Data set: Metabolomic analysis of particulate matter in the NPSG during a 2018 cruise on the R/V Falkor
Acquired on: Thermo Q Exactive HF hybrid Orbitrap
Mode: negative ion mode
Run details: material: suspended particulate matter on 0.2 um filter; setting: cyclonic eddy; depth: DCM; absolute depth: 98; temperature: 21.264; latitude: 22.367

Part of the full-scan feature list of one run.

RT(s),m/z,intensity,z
147,61.027,2.9e5,-
147,60.974,2.0e5,-
147,199.133,1.7e5,-
147,389.182,1.4e5,-
148,121.028,4.0e5,-
149,60.870,5.8e5,-
149,361.187,1.3e5,-
149,321.156,1.3e5,-
149,560.876,1.3e5,-
149,153.091,9.2e4,-
150,61.017,4.5e5,-
150,227.331,2.1e5,-
150,283.119,9.1e4,-
151,243.160,1.0e5,-
152,60.869,5.3e5,-
152,114.935,4.9e5,-
152,77.968,1.4e5,-
152,117.055,1.2e5,-
152,290.133,1.2e5,-
152,299.150,1.1e5,-
152,293.125,1.1e5,-
153,60.957,2.4e5,-
153,301.166,1.7e5,-
154,363.167,1.9e5,-
154,61.024,1.3e5,-
154,157.086,1.3e5,-
155,83.049,1.3e5,-
155,213.073,1.1e5,-
156,239.140,1.2e5,-
156,261.098,9.4e4,-
157,227.328,1.9e5,-
157,84.008,1.5e5,-
157,61.006,1.3e5,-
158,82.029,5.8e5,-
158,65.013,5.1e5,-
158,92.024,4.4e5,-
158,65.997,4.2e5,-
158,111.055,3.2e5,-
158,124.051,3.1e5,-
158,110.035,2.6e5,-
158,111.019,1.3e5,-
158,124.998,1.1e5,-
159,125.035,3.5e5,-
159,168.004,2.2e5,-
159,60.978,1.7e5,-
159,162.067,1.0e5,-
160,131.035,2.5e5,-
160,274.138,1.4e5,-
161,61.010,1.7e5,-
161,231.124,8.5e4,-
162,96.959,4.0e5,-
162,171.138,1.9e5,-
163,186.113,2.0e5,-
164,361.188,8.7e4,-
165,182.012,1.8e5,-
165,199.134,1.2e5,-
165,123.044,1.0e5,-
166,61.004,1.7e5,-
166,83.049,1.3e5,-
166,140.010,1.3e5,-
166,60.979,1.2e5,-
167,329.161,1.7e5,-
167,357.062,1.4e5,-
167,359.171,1.3e5,-
167,205.108,1.1e5,-
168,60.976,1.7e5,-
168,239.140,1.3e5,-
168,449.240,1.0e5,-
169,60.870,4.9e5,-
169,60.947,3.4e5,-
169,61.027,2.6e5,-
169,164.002,2.6e5,-
169,61.037,1.5e5,-
169,389.182,1.5e5,-
169,393.213,1.3e5,-
169,241.145,1.2e5,-
169,206.075,1.2e5,-
169,203.056,1.1e5,-
170,151.039,8.1e4,-
172,290.133,1.3e5,-
172,283.119,1.2e5,-
173,134.035,3.9e5,-
173,61.027,3.1e5,-
173,301.166,1.6e5,-
173,124.051,1.5e5,-
174,61.002,3.1e5,-
174,200.173,1.4e5,-
174,334.159,9.9e4,-
174,114.935,5.9e5,-
175,339.904,4.4e5,-
175,260.122,1.4e5,-
175,433.244,8.9e4,-
176,61.036,2.5e5,-
177,213.073,1.1e5,-
177,124.998,9.8e4,-
178,560.876,1.8e5,-
178,293.125,1.6e5,-
178,64.000,1.2e5,-
179,116.933,3.2e5,-
179,123.901,1.9e5,-
179,319.140,1.7e5,-
180,83.049,1.4e5,-
181,349.187,1.5e5,-
181,78.918,1.3e5,-
182,82.040,6.1e5,-
182,105.045,5.7e5,-
182,148.051,5.6e5,-
182,65.013,5.6e5,-
182,68.013,5.5e5,-
182,65.997,5.4e5,-
182,134.035,5.0e5,-
182,163.062,4.8e5,-
182,171.067,4.7e5,-
182,81.045,4.6e5,-
182,150.066,4.5e5,-
182,133.051,4.5e5,-
182,131.035,4.5e5,-
182,157.051,4.3e5,-
182,110.035,3.6e5,-
182,107.024,3.5e5,-
182,138.066,3.4e5,-
182,124.051,3.2e5,-
182,95.024,3.1e5,-
182,122.035,3.0e5,-
182,96.056,2.6e5,-
182,146.071,2.2e5,-
182,121.040,2.0e5,-
182,161.045,1.8e5,-
182,100.039,1.8e5,-
182,119.975,1.5e5,-
182,373.187,1.4e5,-
182,299.150,1.3e5,-
182,231.124,1.3e5,-
183,75.008,1.8e5,-
183,188.939,1.5e5,-
183,227.201,1.1e5,-
183,215.129,7.7e4,-
184,60.967,6.8e5,-
185,61.008,2.4e5,-
185,60.974,1.9e5,-
185,157.015,1.2e5,-
185,215.165,1.1e5,-
185,283.119,9.5e4,-
185,126.904,3.4e5,-
185,133.991,1.3e5,-
185,140.965,1.2e5,-
186,113.060,2.1e5,-
186,61.004,2.0e5,-
186,93.045,1.7e5,-
186,245.140,1.7e5,-
186,299.114,1.5e5,-
186,361.188,9.3e4,-
186,229.072,8.9e4,-
187,137.035,2.7e5,-
187,198.923,1.8e5,-
187,301.129,1.6e5,-
187,185.118,1.1e5,-
188,200.173,1.3e5,-
189,405.213,2.1e5,-
189,293.161,1.3e5,-
190,319.140,1.4e5,-
191,61.027,2.6e5,-
191,336.328,1.5e5,-
191,359.172,1.1e5,-
192,169.069,2.3e5,-
194,60.869,4.8e5,-
194,165.019,1.3e5,-
194,210.059,1.2e5,-
195,157.015,1.1e5,-
195,122.024,9.1e4,-
196,365.182,1.3e5,-
196,61.017,3.3e5,-
197,261.097,3.9e5,-
197,173.082,2.1e5,-
197,255.088,1.0e5,-
198,92.024,5.8e5,-
198,82.029,5.7e5,-
198,105.045,5.6e5,-
198,136.051,5.4e5,-
198,120.056,5.2e5,-
198,171.067,5.2e5,-
198,121.051,5.1e5,-
198,68.013,5.0e5,-
198,123.055,4.8e5,-
198,81.045,4.5e5,-
198,130.040,4.4e5,-
198,163.062,4.4e5,-
198,118.040,4.2e5,-
198,150.066,4.1e5,-
198,110.035,3.9e5,-
198,157.051,3.8e5,-
198,131.035,3.3e5,-
198,122.035,3.0e5,-
198,96.056,3.0e5,-
198,124.051,2.8e5,-
198,186.078,2.8e5,-
198,147.066,2.8e5,-
198,107.024,2.8e5,-
198,146.071,2.5e5,-
198,111.019,2.2e5,-
198,95.024,2.1e5,-
198,198.078,2.1e5,-
198,90.009,1.8e5,-
198,121.040,1.5e5,-
198,200.173,1.4e5,-
198,119.060,1.4e5,-
198,192.052,1.3e5,-
198,89.023,1.1e5,-
198,193.071,1.1e5,-
198,146.035,1.1e5,-
198,313.130,1.1e5,-
198,183.066,1.0e5,-
198,119.024,9.8e4,-
199,60.976,1.4e5,-
199,231.124,1.1e5,-
199,149.046,9.9e4,-
200,150.921,2.0e5,-
200,247.082,1.6e5,-
200,357.193,1.2e5,-
200,287.150,1.2e5,-
201,194.076,2.9e5,-
201,229.144,1.9e5,-
202,61.009,1.9e5,-
202,148.923,1.6e5,-
202,239.140,1.6e5,-
202,299.114,1.0e5,-
202,185.045,9.3e4,-
203,199.133,1.6e5,-
203,293.125,1.4e5,-
203,193.066,1.0e5,-
204,80.916,1.6e5,-
204,189.113,1.1e5,-
204,140.965,9.8e4,-
204,205.108,8.9e4,-
205,61.017,6.3e5,-
205,157.015,1.3e5,-
205,150.055,1.1e5,-
206,61.010,2.1e5,-
206,78.918,1.6e5,-
207,227.324,1.8e5,-
207,60.979,1.5e5,-
207,200.173,1.3e5,-
207,189.077,2.1e5,-
207,215.165,1.3e5,-
207,188.939,1.2e5,-
207,274.138,8.1e4,-
208,92.024,5.9e5,-
208,82.029,4.9e5,-
208,65.013,4.8e5,-
208,65.997,2.9e5,-
208,95.024,1.9e5,-
208,125.035,1.7e5,-
208,128.034,1.4e5,-
208,293.161,1.4e5,-
208,108.019,1.2e5,-
208,166.050,1.0e5,-
209,227.092,1.6e5,-
210,290.133,1.6e5,-
210,153.091,1.1e5,-
211,87.008,5.2e5,-
211,331.140,2.7e5,-
211,101.023,2.0e5,-
211,359.171,1.3e5,-
211,169.086,1.2e5,-
212,175.061,3.0e5,-
212,186.006,2.4e5,-
212,60.974,1.9e5,-
212,77.968,1.1e5,-
212,449.240,1.1e5,-
213,60.967,6.5e5,-
213,129.018,3.7e5,-
213,117.055,1.7e5,-
213,61.005,1.3e5,-
213,325.184,1.1e5,-
213,259.082,9.0e4,-
213,167.071,8.6e4,-
214,61.027,2.7e5,-
214,245.139,1.7e5,-
214,99.019,1.4e5,-
214,137.939,1.1e5,-
214,117.091,9.9e4,-
214,303.109,8.6e4,-
215,92.024,3.9e5,-
215,65.013,3.6e5,-
215,138.066,2.6e5,-
215,98.024,2.0e5,-
215,165.019,1.8e5,-
215,261.135,1.7e5,-
215,192.913,1.4e5,-
216,227.328,1.9e5,-
217,227.201,1.7e5,-
217,189.113,1.5e5,-
217,255.124,1.1e5,-
218,61.008,1.5e5,-
218,84.008,1.4e5,-
218,151.039,1.0e5,-
218,140.965,8.5e4,-
218,110.975,3.6e5,-
218,60.974,1.7e5,-
218,194.910,1.4e5,-
219,116.927,3.8e5,-
219,146.071,1.6e5,-
219,203.056,1.3e5,-
220,168.004,1.9e5,-
220,119.034,1.4e5,-
220,188.939,1.2e5,-
221,121.051,5.3e5,-
221,118.040,5.0e5,-
221,171.067,4.2e5,-
221,162.066,2.1e5,-
221,144.056,1.9e5,-
221,198.078,1.9e5,-
222,115.039,2.4e5,-
222,349.151,1.1e5,-
223,227.323,1.3e5,-
223,123.044,1.2e5,-
224,157.086,1.5e5,-
224,117.055,1.2e5,-
224,150.055,1.1e5,-
224,205.108,9.9e4,-
225,301.166,1.7e5,-
225,61.010,1.6e5,-
225,185.045,9.2e4,-
226,131.035,2.3e5,-
226,249.098,1.9e5,-
226,100.039,1.4e5,-
226,299.114,1.3e5,-
226,122.060,7.9e4,-
227,65.013,3.1e5,-
227,96.976,3.0e5,-
227,259.083,9.7e4,-
228,166.050,1.1e5,-
228,185.118,1.0e5,-
228,361.187,7.5e4,-
229,128.034,1.5e5,-
229,301.130,1.4e5,-
229,225.113,1.2e5,-
229,111.019,9.7e4,-
229,274.138,9.2e4,-
230,215.129,1.3e5,-
231,137.044,2.3e5,-
231,213.073,1.0e5,-
232,60.870,4.4e5,-
232,123.901,1.7e5,-
232,299.150,1.3e5,-
232,165.019,1.2e5,-
233,116.933,3.8e5,-
235,135.043,9.2e4,-
235,447.224,8.2e4,-
236,61.024,1.1e5,-
237,105.045,5.3e5,-
237,123.055,4.0e5,-
237,144.056,1.6e5,-
237,95.024,1.6e5,-
237,147.067,1.4e5,-
237,146.071,1.0e5,-
237,283.119,9.0e4,-
238,339.904,4.6e5,-
238,205.108,1.3e5,-
238,125.035,9.6e4,-
238,157.015,9.5e4,-
238,325.185,8.9e4,-
239,560.876,2.4e5,-
239,121.040,9.0e4,-
240,93.000,6.0e5,-
240,60.870,4.8e5,-
240,257.140,1.9e5,-
240,124.998,1.6e5,-
240,74.990,1.3e5,-
240,165.019,1.2e5,-
241,180.090,2.0e5,-
241,122.035,1.6e5,-
242,84.008,1.4e5,-
242,97.040,1.3e5,-
242,140.965,1.2e5,-
242,255.088,9.7e4,-
244,178.080,2.0e5,-
245,135.970,6.8e5,-
245,317.161,6.3e5,-
245,215.092,6.1e5,-
245,213.149,6.1e5,-
245,105.959,6.0e5,-
245,180.094,4.6e5,-
245,273.098,3.7e5,-
245,249.970,3.3e5,-
245,275.150,3.1e5,-
245,336.328,2.6e5,-
245,345.156,2.5e5,-
245,285.135,2.3e5,-
245,373.187,2.2e5,-
245,245.139,2.1e5,-
245,287.114,2.1e5,-
245,243.087,1.9e5,-
245,227.202,1.9e5,-
245,301.166,1.6e5,-
245,199.134,1.6e5,-
245,365.182,1.5e5,-
245,405.213,1.4e5,-
245,203.056,1.4e5,-
245,389.218,1.3e5,-
